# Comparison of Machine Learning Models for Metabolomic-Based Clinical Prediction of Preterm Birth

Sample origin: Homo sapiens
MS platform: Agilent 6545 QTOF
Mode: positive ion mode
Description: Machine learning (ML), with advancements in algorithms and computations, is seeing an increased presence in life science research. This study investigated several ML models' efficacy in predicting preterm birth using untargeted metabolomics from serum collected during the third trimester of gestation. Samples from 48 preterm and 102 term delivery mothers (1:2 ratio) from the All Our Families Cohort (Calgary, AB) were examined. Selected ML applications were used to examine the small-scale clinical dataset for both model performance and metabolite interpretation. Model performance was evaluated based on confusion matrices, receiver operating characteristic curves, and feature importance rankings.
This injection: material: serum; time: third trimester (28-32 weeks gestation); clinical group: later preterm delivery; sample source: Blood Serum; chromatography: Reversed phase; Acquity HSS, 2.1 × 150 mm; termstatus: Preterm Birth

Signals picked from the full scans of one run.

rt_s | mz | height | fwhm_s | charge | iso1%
286 | 525.740 | 1.2e3 | 4 | 2 | 69
286 | 839.983 | 1.1e3 | 11 | - | -
286 | 239.088 | 9.6e2 | 4 | - | -
286 | 554.250 | 7.7e2 | 4 | 2 | 57
286 | 763.950 | 5.6e2 | 14 | - | -
286 | 544.713 | 5.4e2 | 3 | - | -
286 | 772.446 | 4.6e2 | 17 | - | -
287 | 405.759 | 1.7e3 | 12 | - | -
287 | 427.741 | 7.7e2 | 10 | - | -
287 | 363.478 | 6.8e2 | 3 | 3 | 66
287 | 790.458 | 6.7e2 | 16 | - | -
287 | 256.123 | 4.8e2 | 4 | - | -
287 | 495.275 | 4.6e2 | 3 | - | -
287 | 126.091 | 1.7e3 | 4 | - | -
287 | 831.479 | 9.5e2 | 16 | - | -
287 | 121.087 | 6.4e2 | 3 | - | -
287 | 808.488 | 5.7e2 | 18 | 2 | 83
287 | 781.949 | 5.6e2 | 17 | - | -
287 | 414.235 | 1.4e3 | 20 | - | -
287 | 391.193 | 9.8e2 | 6 | - | -
287 | 281.097 | 6.8e2 | 6 | - | -
287 | 432.245 | 6.1e2 | 20 | - | -
288 | 251.175 | 1.2e3 | 3 | - | -
288 | 209.114 | 9.2e2 | 10 | - | -
288 | 179.068 | 6.3e2 | 8 | - | -
288 | 211.144 | 1.8e3 | 4 | - | -
288 | 666.270 | 8.8e2 | 3 | 2 | 67
288 | 655.279 | 7.3e2 | 3 | 2 | 66
288 | 642.870 | 7.2e2 | 12 | - | -
288 | 838.977 | 7.0e2 | 12 | - | -
288 | 791.457 | 5.6e2 | 19 | 3 | 149
288 | 791.597 | 5.3e2 | 4 | - | -
288 | 161.058 | 5.1e2 | 2 | - | -
288 | 846.989 | 4.8e2 | 13 | - | -
288 | 699.410 | 4.7e2 | 14 | - | -
288 | 886.513 | 1.3e3 | 14 | - | -
288 | 791.997 | 8.6e2 | 5 | - | -
288 | 894.513 | 7.5e2 | 15 | - | -
288 | 432.709 | 6.0e2 | 4 | - | -
289 | 685.102 | 6.9e2 | 3 | - | -
289 | 792.199 | 5.8e2 | 6 | - | -
289 | 917.028 | 5.5e2 | 14 | 1 | 67
289 | 165.089 | 2.3e3 | 3 | - | -
289 | 864.407 | 1.3e3 | 3 | 1 | 46
289 | 406.261 | 8.8e2 | 11 | - | -
289 | 942.548 | 8.5e2 | 19 | - | -
289 | 951.552 | 6.6e2 | 13 | - | -
289 | 827.477 | 5.1e2 | 24 | - | -
289 | 684.853 | 4.8e2 | 3 | 2 | 135
289 | 90.008 | 4.6e2 | 4 | - | -
289 | 895.014 | 1.2e3 | 11 | 2 | 89
289 | 429.268 | 7.9e2 | 3 | - | -
289 | 638.382 | 7.5e2 | 19 | - | -
289 | 753.942 | 6.0e2 | 15 | - | -
289 | 956.557 | 5.8e2 | 22 | - | -
289 | 242.211 | 5.6e2 | 3 | - | -
290 | 272.186 | 3.1e3 | 3 | 1 | 13
290 | 475.324 | 2.3e3 | 3 | 1 | 20
290 | 886.010 | 9.9e2 | 12 | 1 | 69
290 | 676.669 | 9.5e2 | 4 | 3 | 90
290 | 613.339 | 2.3e3 | 3 | 1 | 29
290 | 580.345 | 1.6e3 | 5 | 1 | 41
290 | 318.165 | 1.3e3 | 3 | - | -
290 | 698.407 | 8.0e2 | 13 | - | -
290 | 949.548 | 7.1e2 | 18 | 2 | 84
290 | 894.013 | 6.7e2 | 15 | - | -
290 | 576.351 | 6.0e2 | 13 | - | -
290 | 901.525 | 5.6e2 | 20 | - | -
290 | 191.068 | 1.6e3 | 4 | - | -
290 | 941.544 | 1.1e3 | 15 | - | -
290 | 123.081 | 8.1e2 | 4 | - | -
290 | 151.075 | 5.6e2 | 3 | - | -
290 | 613.375 | 5.5e2 | 12 | - | -
290 | 864.513 | 5.3e2 | 18 | - | -
290 | 887.519 | 4.9e2 | 30 | - | -
291 | 788.466 | 2.8e3 | 14 | 1 | 52
291 | 455.262 | 1.3e3 | 3 | - | -
291 | 950.549 | 1.2e3 | 12 | - | -
291 | 837.484 | 6.5e2 | 16 | - | -
291 | 845.491 | 6.1e2 | 23 | - | -
291 | 655.534 | 5.7e2 | 7 | - | -
291 | 973.063 | 5.6e2 | 14 | - | -
291 | 180.045 | 5.6e2 | 3 | - | -
291 | 595.347 | 5.2e2 | 24 | - | -
291 | 538.809 | 1.3e3 | 16 | 1 | 28
291 | 754.439 | 6.6e2 | 13 | - | -
291 | 576.690 | 5.9e2 | 10 | - | -
291 | 946.562 | 5.9e2 | 17 | - | -
291 | 480.266 | 5.6e2 | 12 | 2 | 69
291 | 203.067 | 4.6e2 | 6 | - | -
291 | 942.046 | 1.0e3 | 10 | - | -
291 | 749.448 | 7.1e2 | 22 | - | -
291 | 297.180 | 6.6e2 | 4 | - | -
291 | 698.905 | 5.5e2 | 13 | - | -
292 | 225.073 | 2.7e3 | 4 | - | -
292 | 461.293 | 1.5e3 | 13 | 1 | 22
292 | 317.156 | 1.0e3 | 9 | - | -
292 | 528.320 | 8.2e2 | 15 | - | -
292 | 201.112 | 7.8e2 | 4 | - | -
292 | 613.712 | 6.0e2 | 10 | 3 | 73
292 | 593.350 | 4.8e2 | 7 | - | -
292 | 472.284 | 1.0e3 | 14 | 2 | 56
292 | 998.081 | 6.5e2 | 11 | - | -
292 | 902.021 | 4.8e2 | 18 | 2 | 153
292 | 688.091 | 4.6e2 | 11 | - | -
292 | 483.275 | 1.1e3 | 15 | 2 | 70
293 | 225.110 | 1.7e3 | 7 | - | -
293 | 900.531 | 9.8e2 | 18 | - | -
293 | 461.794 | 9.2e2 | 13 | - | -
293 | 951.050 | 9.1e2 | 12 | - | -
293 | 650.734 | 5.3e2 | 11 | 3 | 75
293 | 893.018 | 5.2e2 | 15 | - | -
293 | 372.225 | 1.5e3 | 3 | 1 | 23
293 | 691.413 | 9.7e2 | 21 | - | -
293 | 844.491 | 6.4e2 | 24 | - | -
293 | 837.985 | 5.7e2 | 22 | - | -
293 | 594.344 | 1.6e3 | 16 | - | -
293 | 181.084 | 1.4e3 | 4 | - | -
293 | 352.165 | 1.4e3 | 3 | 1 | 31
293 | 525.303 | 1.2e3 | 18 | - | -
293 | 809.475 | 8.2e2 | 13 | 2 | 69
293 | 948.552 | 6.3e2 | 18 | 2 | 91
293 | 998.584 | 5.1e2 | 26 | - | -
293 | 279.120 | 4.6e2 | 4 | - | -
294 | 153.055 | 2.2e3 | 3 | - | -
294 | 140.107 | 1.5e3 | 3 | - | -
294 | 997.078 | 7.2e2 | 12 | 2 | 147
294 | 255.120 | 3.2e3 | 6 | - | -
294 | 162.089 | 9.4e2 | 4 | - | -
294 | 704.419 | 6.6e2 | 17 | - | -
294 | 591.336 | 5.5e2 | 15 | - | -
294 | 583.351 | 8.6e2 | 15 | - | -
294 | 594.844 | 8.5e2 | 16 | - | -
294 | 655.735 | 8.2e2 | 10 | - | -
294 | 638.885 | 7.2e2 | 15 | - | -
294 | 535.801 | 5.9e2 | 15 | - | -
294 | 865.008 | 5.6e2 | 14 | - | -
294 | 227.088 | 5.3e2 | 7 | - | -
294 | 244.123 | 5.3e2 | 8 | - | -
295 | 516.827 | 1.3e3 | 15 | 2 | 65
295 | 539.314 | 1.1e3 | 17 | - | -
295 | 687.417 | 7.0e2 | 12 | - | -
295 | 182.088 | 5.2e2 | 8 | - | -
295 | 239.125 | 1.9e3 | 4 | - | -
295 | 899.533 | 1.6e3 | 15 | - | -
295 | 483.289 | 1.3e3 | 3 | 1 | 33
295 | 810.478 | 5.2e2 | 12 | - | -
295 | 693.403 | 4.7e2 | 48 | - | -
295 | 221.078 | 1.6e3 | 4 | - | -
295 | 703.413 | 1.6e3 | 10 | - | -
295 | 527.817 | 1.0e3 | 15 | - | -
295 | 583.853 | 6.3e2 | 16 | - | -
295 | 695.417 | 5.5e2 | 14 | - | -
295 | 921.546 | 5.4e2 | 15 | - | -
296 | 687.757 | 5.5e2 | 11 | - | -
296 | 199.131 | 5.0e2 | 3 | - | -
296 | 199.094 | 3.4e3 | 3 | - | -
296 | 572.360 | 1.2e3 | 14 | - | -
296 | 628.394 | 7.4e2 | 15 | - | -
296 | 865.507 | 7.0e2 | 13 | 2 | 74
296 | 131.001 | 4.7e2 | 3 | - | -
296 | 340.178 | 1.2e3 | 3 | 2 | 22
296 | 657.370 | 1.0e3 | 4 | - | -
296 | 383.196 | 8.2e2 | 3 | - | -
296 | 920.540 | 7.0e2 | 13 | 2 | 77
296 | 724.779 | 5.3e2 | 13 | - | -
296 | 915.541 | 5.0e2 | 29 | - | -
296 | 247.093 | 4.6e2 | 4 | - | -
297 | 706.415 | 7.2e2 | 18 | 2 | 43
297 | 261.065 | 5.0e2 | 3 | - | -
297 | 329.156 | 1.8e3 | 4 | - | -
297 | 627.894 | 8.8e2 | 13 | - | -
297 | 683.929 | 6.3e2 | 13 | - | -
297 | 345.187 | 5.0e2 | 8 | - | -
297 | 96.960 | 4.7e2 | 9 | - | -
297 | 123.080 | 4.6e2 | 6 | - | -
297 | 649.877 | 1.4e3 | 14 | 2 | 86
297 | 169.086 | 7.0e2 | 4 | - | -
297 | 806.484 | 4.8e2 | 15 | - | -
298 | 490.321 | 2.9e3 | 3 | 1 | 23
298 | 288.033 | 1.7e3 | 3 | - | -
298 | 109.064 | 8.5e2 | 4 | - | -
298 | 572.862 | 7.1e2 | 16 | 2 | 53
298 | 860.513 | 6.0e2 | 25 | - | -
298 | 435.218 | 5.7e2 | 6 | - | -
298 | 333.187 | 4.8e2 | 3 | - | -
298 | 705.413 | 1.6e3 | 15 | 2 | 73
298 | 636.371 | 1.1e3 | 21 | 1 | 42
298 | 238.143 | 9.0e2 | 3 | - | -
298 | 802.480 | 7.6e2 | 20 | 1 | 72
298 | 694.418 | 6.8e2 | 14 | - | -
298 | 566.331 | 6.7e2 | 5 | - | -
298 | 815.485 | 6.0e2 | 17 | - | -
298 | 955.558 | 5.5e2 | 26 | - | -
298 | 798.481 | 5.0e2 | 17 | - | -
298 | 279.181 | 1.4e3 | 3 | - | -
298 | 140.094 | 1.1e3 | 3 | - | -
298 | 683.427 | 8.0e2 | 12 | 1 | 41
298 | 359.166 | 7.9e2 | 3 | - | -
298 | 762.450 | 5.0e2 | 24 | - | -
